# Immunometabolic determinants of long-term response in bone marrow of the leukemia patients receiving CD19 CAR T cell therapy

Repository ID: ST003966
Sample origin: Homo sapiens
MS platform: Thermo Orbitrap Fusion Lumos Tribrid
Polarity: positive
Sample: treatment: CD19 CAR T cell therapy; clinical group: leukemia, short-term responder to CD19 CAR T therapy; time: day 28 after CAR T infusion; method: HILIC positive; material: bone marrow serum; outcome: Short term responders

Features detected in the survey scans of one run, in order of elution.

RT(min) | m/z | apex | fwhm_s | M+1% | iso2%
2.42 | 121.072 | 6.0e5 | 9 | - | -
2.43 | 300.217 | 2.6e5 | 7 | - | -
2.43 | 396.111 | 2.1e5 | 10 | - | -
2.43 | 165.983 | 2.1e5 | 25 | - | -
2.44 | 380.168 | 5.5e5 | 61 | - | -
2.44 | 732.553 | 5.4e5 | 24 | 47 | -
2.44 | 246.152 | 3.3e5 | 13 | - | -
2.44 | 247.088 | 2.0e5 | 34 | - | -
2.45 | 244.191 | 7.5e5 | 47 | - | -
2.45 | 178.287 | 6.4e5 | 7 | - | -
2.45 | 480.309 | 1.8e5 | 26 | - | -
2.45 | 81.070 | 1.8e5 | 46 | - | -
2.47 | 234.087 | 2.3e5 | 23 | - | -
2.48 | 165.113 | 4.3e5 | 59 | - | -
2.48 | 196.144 | 2.3e5 | 43 | - | -
2.49 | 102.128 | 1.6e6 | 5 | - | -
2.49 | 97.076 | 9.7e5 | 20 | - | -
2.49 | 253.105 | 7.0e5 | 43 | - | -
2.49 | 217.105 | 4.2e5 | 14 | - | -
2.49 | 302.150 | 3.8e5 | 23 | - | -
2.49 | 152.047 | 1.9e5 | 21 | - | -
2.50 | 172.133 | 2.6e5 | 50 | - | -
2.50 | 575.256 | 2.3e5 | 21 | - | -
2.50 | 160.087 | 1.8e5 | 22 | - | -
2.51 | 125.071 | 2.0e6 | 6 | - | -
2.51 | 173.071 | 1.8e6 | 48 | - | -
2.51 | 279.093 | 4.8e5 | 11 | - | -
2.51 | 161.071 | 2.9e5 | 15 | - | -
2.51 | 214.144 | 2.0e5 | 21 | - | -
2.52 | 114.091 | 1.2e6 | 11 | - | -
2.52 | 285.095 | 8.9e5 | 72 | - | -
2.52 | 362.157 | 3.6e5 | 17 | - | -
2.52 | 336.326 | 3.2e5 | 48 | - | -
2.52 | 272.150 | 1.8e5 | 33 | - | -
2.53 | 402.156 | 7.0e5 | 7 | - | -
2.53 | 178.290 | 6.3e5 | 7 | - | -
2.53 | 203.062 | 4.6e5 | 75 | - | -
2.53 | 228.020 | 4.1e5 | 55 | - | -
2.53 | 338.158 | 3.2e5 | 50 | - | -
2.53 | 205.043 | 2.2e5 | 13 | - | -
2.53 | 267.142 | 2.2e5 | 63 | - | -
2.53 | 132.068 | 2.1e5 | 30 | - | -
2.54 | 178.287 | 6.5e5 | 5 | - | -
2.54 | 219.057 | 4.4e5 | 54 | - | -
2.54 | 222.113 | 4.3e5 | 57 | - | -
2.54 | 170.118 | 2.7e5 | 27 | - | -
2.54 | 250.025 | 2.7e5 | 22 | - | -
2.54 | 191.070 | 2.2e5 | 35 | - | -
2.54 | 133.076 | 2.0e5 | 43 | - | -
2.55 | 148.039 | 6.3e5 | 78 | - | -
2.55 | 166.097 | 4.2e5 | 28 | - | -
2.55 | 296.132 | 1.8e5 | 39 | - | -
2.56 | 532.251 | 2.1e6 | 106 | - | -
2.56 | 97.076 | 9.0e5 | 21 | - | -
2.56 | 262.144 | 6.1e5 | 18 | - | -
2.56 | 280.137 | 5.9e5 | 19 | 24 | -
2.56 | 301.089 | 2.4e5 | 6 | - | -
2.56 | 198.149 | 2.0e5 | 14 | - | -
2.56 | 229.004 | 1.1e6 | 77 | - | -
2.56 | 223.054 | 4.6e5 | 24 | - | -
2.56 | 128.107 | 4.4e5 | 31 | - | -
2.56 | 230.140 | 3.8e5 | 26 | - | -
2.56 | 185.092 | 3.5e5 | 13 | - | -
2.56 | 113.035 | 2.5e5 | 17 | - | -
2.56 | 295.137 | 2.3e5 | 54 | - | -
2.56 | 107.085 | 1.9e5 | 27 | - | -
2.57 | 277.130 | 1.7e6 | 23 | - | -
2.57 | 102.128 | 1.7e6 | 6 | - | -
2.57 | 149.096 | 1.4e6 | 83 | - | -
2.57 | 167.056 | 1.3e6 | 10 | - | -
2.57 | 248.128 | 3.2e5 | 76 | - | -
2.57 | 175.050 | 3.1e5 | 30 | - | -
2.57 | 142.123 | 1.8e5 | 47 | - | -
2.58 | 533.255 | 8.5e5 | 105 | - | -
2.58 | 265.156 | 2.4e5 | 15 | - | -
2.59 | 124.087 | 1.8e6 | 33 | - | -
2.59 | 264.173 | 3.4e5 | 8 | - | -
2.59 | 199.083 | 3.2e5 | 13 | - | -
2.59 | 144.065 | 2.2e5 | 23 | - | -
2.59 | 379.175 | 2.0e5 | 61 | - | -
2.59 | 242.077 | 1.8e5 | 14 | - | -
2.60 | 253.021 | 5.5e5 | 42 | - | -
2.60 | 135.044 | 2.4e5 | 36 | - | -
2.60 | 285.123 | 1.9e5 | 21 | - | -
2.61 | 264.146 | 3.9e5 | 15 | - | -
2.61 | 271.014 | 3.5e5 | 22 | - | -
2.62 | 206.051 | 5.1e5 | 35 | - | -
2.62 | 121.065 | 3.8e5 | 68 | - | -
2.62 | 387.138 | 2.0e5 | 11 | - | -
2.62 | 207.124 | 1.8e5 | 25 | - | -
2.63 | 178.288 | 7.7e5 | 3 | - | -
2.63 | 241.093 | 6.7e5 | 13 | - | -
2.63 | 174.074 | 2.3e5 | 29 | - | -
2.63 | 280.049 | 2.1e5 | 13 | - | -
2.63 | 208.999 | 1.9e5 | 48 | - | -
2.64 | 181.097 | 2.7e5 | 13 | - | -
2.64 | 161.092 | 2.6e5 | 10 | - | -
2.64 | 176.090 | 2.2e5 | 14 | - | -
2.64 | 286.098 | 2.0e5 | 47 | - | -
2.67 | 107.049 | 9.0e5 | 15 | - | -
2.67 | 416.265 | 3.2e5 | 26 | - | -
2.67 | 126.074 | 2.0e5 | 54 | - | -
2.67 | 277.155 | 2.0e5 | 58 | - | -
2.68 | 357.086 | 9.7e5 | 33 | - | -
2.68 | 792.589 | 3.5e5 | 19 | - | -
2.68 | 308.280 | 3.0e5 | 59 | - | -
2.68 | 491.283 | 2.1e5 | 31 | - | -
2.69 | 83.060 | 2.1e6 | 3 | - | -
2.69 | 139.050 | 1.9e5 | 25 | - | -
2.70 | 177.066 | 4.6e5 | 31 | - | -
2.70 | 120.081 | 2.0e5 | 62 | - | -
2.70 | 186.994 | 1.8e5 | 22 | - | -
2.71 | 167.093 | 5.1e5 | 14 | - | -
2.71 | 310.201 | 1.9e5 | 29 | - | -
2.72 | 550.629 | 1.8e5 | 3 | - | -
2.73 | 766.574 | 1.1e6 | 14 | - | -
2.73 | 289.257 | 2.9e5 | 51 | - | -
2.73 | 330.264 | 2.1e5 | 21 | - | -
2.74 | 264.176 | 2.9e5 | 16 | - | -
2.74 | 395.206 | 2.5e5 | 30 | - | -
2.75 | 245.095 | 4.8e5 | 13 | - | -
2.75 | 793.593 | 2.1e5 | 8 | - | -
2.75 | 767.577 | 5.0e5 | 11 | - | -
2.75 | 508.340 | 2.0e5 | 31 | - | -
2.76 | 227.201 | 1.9e5 | 37 | - | -
2.78 | 794.605 | 1.4e6 | 14 | 56 | 22
2.78 | 242.154 | 3.1e5 | 10 | - | -
2.79 | 107.049 | 1.4e6 | 6 | 10 | -
2.79 | 114.091 | 1.2e6 | 10 | - | -
2.79 | 228.232 | 3.9e5 | 21 | - | -
2.80 | 167.086 | 1.3e6 | 11 | 16 | -
2.80 | 254.089 | 3.1e5 | 14 | - | -
2.80 | 283.175 | 2.6e5 | 14 | - | -
2.80 | 394.353 | 1.9e5 | 40 | - | -
2.81 | 178.290 | 7.2e5 | 4 | - | -
2.83 | 114.091 | 9.0e5 | 6 | - | -
2.84 | 107.049 | 1.1e6 | 3 | - | -
2.85 | 319.284 | 1.8e5 | 31 | - | -
2.87 | 360.146 | 1.8e5 | 14 | - | -
2.88 | 90.067 | 1.8e5 | 16 | - | -
2.89 | 769.593 | 5.9e5 | 16 | - | -
2.90 | 83.060 | 1.8e6 | 7 | - | -
2.90 | 107.049 | 1.3e6 | 16 | - | -
2.90 | 796.584 | 6.9e5 | 13 | 54 | -
2.91 | 178.287 | 1.1e6 | 4 | - | -
2.91 | 468.389 | 1.9e5 | 36 | - | -
2.92 | 178.289 | 8.5e5 | 4 | - | -
2.93 | 482.405 | 2.2e5 | 19 | - | -
2.94 | 768.590 | 1.3e6 | 16 | - | -
2.94 | 178.071 | 3.4e5 | 30 | - | -
2.95 | 177.139 | 1.9e5 | 32 | - | -
2.96 | 770.603 | 3.6e5 | 21 | - | -
2.96 | 272.186 | 1.8e5 | 8 | - | -
2.96 | 87.063 | 3.8e5 | 15 | - | -
2.96 | 251.078 | 1.9e5 | 8 | - | -
2.97 | 86.952 | 9.0e5 | 14 | - | -
2.97 | 794.568 | 2.7e5 | 10 | - | -
2.98 | 87.177 | 1.9e5 | 9 | - | -
2.98 | 87.065 | 1.8e5 | 13 | - | -
2.98 | 242.284 | 1.8e5 | 7 | - | -
2.99 | 83.060 | 1.9e6 | 9 | - | -
2.99 | 742.574 | 5.1e5 | 10 | 47 | -
3.00 | 86.954 | 4.4e5 | 13 | - | -
3.00 | 102.091 | 3.3e5 | 38 | - | -
3.00 | 798.599 | 3.0e5 | 15 | - | -
3.00 | 186.995 | 2.6e5 | 15 | - | -
3.02 | 104.992 | 3.1e5 | 8 | - | -
3.04 | 272.165 | 2.8e5 | 14 | - | -
3.04 | 778.538 | 2.8e5 | 13 | - | -
3.04 | 508.376 | 2.3e5 | 18 | - | -
3.04 | 769.557 | 2.2e5 | 14 | - | -
3.05 | 268.999 | 2.8e5 | 11 | - | -
3.05 | 158.154 | 2.1e5 | 21 | - | -
3.06 | 790.621 | 3.5e5 | 14 | - | -
3.07 | 125.071 | 2.2e6 | 6 | - | -
3.07 | 191.154 | 2.0e5 | 10 | - | -
3.07 | 137.046 | 2.0e5 | 14 | - | -
3.08 | 198.185 | 2.4e5 | 4 | - | -
3.08 | 205.134 | 2.2e5 | 4 | - | -
3.09 | 124.087 | 1.6e6 | 8 | - | -
3.09 | 746.604 | 2.6e5 | 19 | - | -
3.09 | 87.288 | 1.9e5 | 14 | - | -
3.10 | 87.176 | 3.7e5 | 10 | - | -
3.12 | 745.593 | 1.8e5 | 18 | - | -
3.13 | 750.542 | 2.7e5 | 3 | - | -
3.13 | 186.222 | 1.9e5 | 10 | - | -
3.14 | 178.290 | 1.9e6 | 4 | - | -
3.14 | 142.061 | 4.8e5 | 13 | - | -
3.14 | 771.572 | 2.3e5 | 16 | - | -
3.14 | 87.178 | 2.1e5 | 12 | - | -
3.14 | 478.328 | 2.0e5 | 14 | - | -
3.14 | 744.589 | 3.3e5 | 24 | - | -
3.17 | 83.060 | 2.0e6 | 8 | 7 | -
3.17 | 772.584 | 1.2e6 | 12 | 47 | -
3.17 | 149.071 | 7.4e5 | 92 | - | -
3.17 | 754.538 | 6.3e5 | 14 | 57 | -
3.17 | 774.598 | 4.9e5 | 12 | 57 | -
3.17 | 84.509 | 3.5e5 | 14 | - | -
3.17 | 87.400 | 2.2e5 | 18 | - | -
3.17 | 372.311 | 1.8e5 | 6 | - | -
3.18 | 124.087 | 1.8e6 | 8 | - | -
3.18 | 770.568 | 5.1e5 | 14 | - | -
3.18 | 110.060 | 1.9e5 | 48 | - | -
3.18 | 427.361 | 1.8e5 | 28 | - | -
3.20 | 84.622 | 1.9e5 | 7 | - | -
3.20 | 178.288 | 2.0e6 | 3 | - | -
3.20 | 80.049 | 3.1e5 | 10 | - | -
3.20 | 300.202 | 2.7e5 | 35 | - | -
3.20 | 84.621 | 2.3e5 | 15 | - | -
3.21 | 344.228 | 1.8e5 | 6 | - | -
3.22 | 83.060 | 2.0e6 | 4 | - | -
3.22 | 84.510 | 3.1e5 | 9 | - | -
3.22 | 398.326 | 2.2e5 | 52 | - | -
3.23 | 84.285 | 1.5e6 | 13 | - | -
3.23 | 84.287 | 8.0e5 | 12 | - | -
3.23 | 84.397 | 6.4e5 | 11 | - | -
3.23 | 747.572 | 4.2e5 | 16 | - | -
3.23 | 84.398 | 3.2e5 | 13 | - | -
3.23 | 438.379 | 2.8e5 | 31 | - | -
3.23 | 143.082 | 2.4e5 | 54 | - | -
3.24 | 125.000 | 3.2e5 | 28 | - | -
3.24 | 724.527 | 2.0e5 | 9 | - | -
3.24 | 336.311 | 1.8e5 | 35 | - | -
3.25 | 98.984 | 5.0e5 | 22 | - | -
3.26 | 746.569 | 9.1e5 | 14 | - | -
3.26 | 171.113 | 2.2e5 | 10 | - | -
3.26 | 163.050 | 2.0e5 | 36 | - | -
3.27 | 744.553 | 7.6e5 | 13 | - | -
3.27 | 482.405 | 2.6e5 | 31 | - | -
3.27 | 322.295 | 2.5e5 | 42 | - | -
3.27 | 111.080 | 2.1e5 | 15 | - | -
3.27 | 142.123 | 1.9e5 | 31 | - | -
3.28 | 114.091 | 1.0e6 | 24 | - | -
3.28 | 205.043 | 2.4e5 | 11 | - | -
3.28 | 461.207 | 2.1e5 | 22 | - | -
3.29 | 234.149 | 2.0e5 | 35 | - | -
3.30 | 178.289 | 1.4e6 | 6 | - | -
3.30 | 126.136 | 6.4e5 | 35 | - | -
3.30 | 401.346 | 2.1e5 | 37 | - | -
3.31 | 344.228 | 2.1e5 | 3 | - | -
3.32 | 359.142 | 1.2e6 | 9 | 23 | -
3.32 | 745.557 | 3.9e5 | 11 | - | -
3.32 | 329.113 | 3.3e5 | 20 | - | -
3.32 | 174.091 | 1.9e5 | 11 | - | -
3.33 | 730.538 | 1.8e6 | 13 | - | -
3.33 | 235.119 | 4.3e5 | 14 | - | -
3.33 | 167.086 | 2.2e5 | 9 | - | -
3.34 | 148.060 | 3.7e5 | 27 | - | -
3.34 | 276.196 | 1.8e5 | 6 | - | -
3.34 | 313.118 | 1.8e5 | 11 | - | -
3.35 | 114.091 | 1.2e6 | 14 | - | -
3.35 | 279.093 | 5.0e5 | 28 | - | -
3.35 | 330.264 | 2.2e5 | 6 | - | -
3.35 | 173.132 | 1.9e5 | 32 | - | -
3.36 | 731.541 | 8.1e5 | 13 | - | -
3.36 | 768.553 | 4.0e5 | 16 | - | -
3.36 | 258.206 | 3.0e5 | 31 | - | -
3.36 | 424.342 | 2.9e5 | 51 | - | -
3.36 | 496.383 | 2.8e5 | 5 | - | -
3.36 | 172.133 | 2.3e5 | 5 | - | -
3.36 | 272.150 | 1.8e5 | 35 | - | -
3.36 | 113.071 | 1.8e5 | 41 | - | -
3.37 | 301.090 | 2.6e5 | 6 | - | -
3.37 | 267.142 | 2.2e5 | 41 | - | -
3.37 | 199.108 | 2.1e5 | 12 | - | -
3.37 | 130.065 | 2.0e5 | 10 | - | -
3.37 | 247.088 | 1.8e5 | 29 | - | -
3.38 | 766.537 | 2.7e5 | 12 | - | -
3.38 | 336.326 | 2.6e5 | 36 | - | -
3.38 | 133.076 | 2.4e5 | 12 | - | -
3.39 | 367.238 | 2.2e5 | 4 | - | -
3.40 | 146.980 | 6.7e5 | 72 | - | -
3.40 | 104.992 | 3.3e5 | 6 | - | -
3.40 | 769.557 | 2.1e5 | 7 | - | -
3.40 | 271.014 | 2.0e5 | 28 | - | -
3.40 | 174.074 | 1.8e5 | 26 | - | -
3.40 | 163.148 | 1.8e5 | 13 | - | -
3.41 | 248.222 | 6.5e5 | 10 | - | -
3.41 | 151.096 | 4.4e5 | 42 | - | -
3.41 | 137.046 | 3.7e5 | 14 | - | -
3.41 | 162.076 | 2.0e5 | 11 | - | -
3.42 | 144.982 | 1.4e6 | 116 | - | -
3.42 | 377.166 | 1.3e6 | 153 | - | -
3.42 | 157.076 | 2.0e5 | 14 | - | -
3.43 | 256.300 | 4.5e5 | 63 | - | -
3.43 | 224.176 | 2.6e5 | 7 | - | -
3.43 | 299.162 | 2.1e5 | 13 | - | -
3.45 | 140.082 | 7.0e5 | 13 | - | -
3.45 | 178.287 | 6.1e5 | 3 | - | -
3.45 | 464.283 | 3.9e5 | 25 | - | -
3.45 | 328.110 | 3.4e5 | 53 | - | -
3.45 | 106.086 | 2.9e5 | 42 | - | -
3.45 | 87.044 | 2.6e5 | 37 | - | -
3.45 | 136.112 | 2.0e5 | 6 | - | -
3.46 | 400.342 | 6.4e5 | 87 | - | -
3.46 | 281.070 | 2.0e5 | 26 | - | -
3.46 | 344.228 | 1.8e5 | 20 | - | -
3.46 | 372.311 | 1.8e5 | 30 | - | -
3.46 | 663.454 | 4.3e5 | 37 | - | -
3.46 | 264.176 | 3.3e5 | 25 | - | -
3.46 | 764.522 | 2.5e5 | 11 | - | -
3.46 | 676.546 | 2.1e5 | 14 | - | -
3.47 | 399.251 | 2.0e6 | 165 | - | -
3.47 | 194.118 | 9.5e5 | 51 | - | -
3.47 | 706.537 | 6.8e5 | 11 | 50 | -
3.47 | 704.522 | 6.4e5 | 11 | 37 | -
3.47 | 262.144 | 5.4e5 | 35 | - | -
3.47 | 740.522 | 4.6e5 | 13 | 47 | -
3.47 | 219.057 | 3.9e5 | 35 | - | -
3.47 | 702.562 | 3.4e5 | 17 | - | -
3.47 | 162.055 | 2.7e5 | 20 | - | -
3.47 | 575.256 | 2.6e5 | 43 | - | -
3.48 | 124.087 | 2.0e6 | 41 | - | -
3.48 | 288.254 | 1.4e6 | 39 | - | -
3.48 | 100.076 | 1.2e6 | 17 | - | -
3.48 | 226.180 | 1.1e6 | 39 | - | -
3.48 | 253.021 | 5.0e5 | 34 | - | -
3.48 | 148.097 | 4.4e5 | 24 | - | -
3.48 | 496.306 | 4.3e5 | 6 | - | -
3.48 | 378.170 | 3.8e5 | 41 | - | -
3.48 | 570.355 | 3.8e5 | 44 | - | -
3.48 | 248.128 | 3.3e5 | 52 | - | -
3.48 | 264.146 | 3.3e5 | 33 | - | -
3.48 | 177.139 | 3.0e5 | 52 | - | -
3.48 | 109.076 | 2.1e5 | 47 | - | -
3.48 | 229.199 | 1.8e5 | 24 | - | -
3.49 | 97.076 | 9.5e5 | 36 | - | -
3.49 | 220.133 | 8.9e5 | 46 | - | -
3.49 | 122.071 | 6.4e5 | 38 | - | -
3.49 | 249.160 | 2.7e5 | 41 | - | -
3.49 | 130.086 | 2.1e5 | 35 | - | -
3.49 | 152.065 | 2.1e5 | 9 | - | -
3.49 | 115.123 | 1.9e5 | 25 | - | -
3.50 | 280.154 | 3.2e5 | 41 | - | -
3.51 | 109.065 | 1.9e5 | 31 | - | -
3.52 | 250.144 | 2.0e5 | 26 | - | -
3.52 | 101.060 | 1.9e5 | 18 | - | -
3.53 | 203.048 | 1.3e6 | 14 | - | -
3.53 | 229.004 | 9.4e5 | 34 | - | -
3.53 | 178.288 | 7.6e5 | 3 | - | -
3.53 | 81.045 | 6.7e5 | 19 | - | -
3.53 | 250.025 | 2.5e5 | 13 | - | -
3.54 | 114.066 | 1.4e6 | 5 | - | -
3.54 | 283.104 | 8.2e5 | 15 | - | -
3.54 | 253.105 | 5.2e5 | 38 | - | -
3.54 | 675.543 | 4.5e5 | 30 | - | -
3.54 | 295.137 | 2.4e5 | 33 | - | -
3.54 | 338.342 | 2.3e5 | 21 | - | -
3.54 | 354.337 | 2.3e5 | 33 | - | -
3.54 | 191.070 | 2.2e5 | 20 | - | -
3.54 | 198.149 | 2.1e5 | 18 | - | -
3.55 | 222.070 | 2.0e5 | 18 | - | -
3.56 | 265.156 | 2.3e5 | 11 | - | -
3.57 | 427.167 | 4.1e5 | 47 | - | -
3.57 | 168.065 | 2.0e5 | 22 | - | -
3.58 | 289.257 | 3.0e5 | 40 | - | -
3.58 | 742.537 | 2.5e5 | 20 | - | -
3.58 | 424.363 | 2.2e5 | 37 | - | -
3.58 | 290.269 | 1.8e5 | 39 | - | -
3.58 | 468.389 | 1.8e5 | 19 | - | -
3.59 | 178.288 | 1.1e6 | 3 | - | -
3.59 | 238.144 | 9.7e5 | 49 | - | -
3.59 | 228.020 | 4.2e5 | 34 | - | -
3.59 | 104.992 | 3.7e5 | 13 | - | -
3.59 | 186.994 | 2.9e5 | 5 | - | -
3.59 | 268.998 | 2.3e5 | 13 | - | -
3.59 | 606.285 | 2.2e5 | 19 | - | -
3.59 | 506.360 | 2.1e5 | 4 | - | -
3.59 | 528.308 | 1.8e5 | 29 | - | -
3.60 | 678.506 | 2.4e5 | 13 | - | -
3.60 | 504.307 | 1.8e5 | 14 | - | -
3.61 | 184.064 | 3.4e5 | 18 | - | -
3.61 | 211.993 | 2.3e5 | 34 | - | -
3.62 | 572.370 | 2.1e5 | 25 | - | -
3.63 | 292.118 | 2.8e5 | 40 | - | -
3.63 | 387.138 | 2.5e5 | 12 | - | -
3.63 | 205.134 | 2.2e5 | 44 | - | -
3.64 | 136.062 | 4.7e5 | 17 | - | -
3.64 | 225.135 | 2.0e5 | 35 | - | -
3.65 | 274.274 | 3.0e5 | 39 | - | -
3.65 | 267.084 | 2.1e5 | 15 | - | -
3.65 | 605.276 | 1.8e5 | 20 | - | -
3.66 | 370.295 | 4.4e5 | 41 | 29 | -
3.66 | 222.149 | 2.1e5 | 18 | - | -
3.66 | 537.191 | 1.9e5 | 28 | - | -
3.67 | 99.055 | 5.9e5 | 33 | - | -
3.67 | 484.254 | 5.6e5 | 38 | - | -
3.67 | 221.092 | 4.6e5 | 41 | - | -
3.67 | 496.383 | 4.4e5 | 33 | - | -
3.67 | 503.296 | 2.9e5 | 28 | - | -
3.67 | 481.348 | 2.1e5 | 37 | - | -
3.67 | 319.284 | 1.9e5 | 34 | - | -
3.68 | 114.091 | 1.0e6 | 10 | - | -
3.68 | 152.047 | 2.2e5 | 15 | - | -
3.68 | 146.060 | 2.1e5 | 30 | - | -
3.69 | 139.050 | 4.5e5 | 14 | - | -
3.71 | 156.113 | 5.3e5 | 40 | - | -
3.71 | 222.113 | 3.8e5 | 30 | - | -
3.71 | 246.207 | 3.5e5 | 7 | - | -
3.71 | 264.054 | 2.9e5 | 29 | - | -
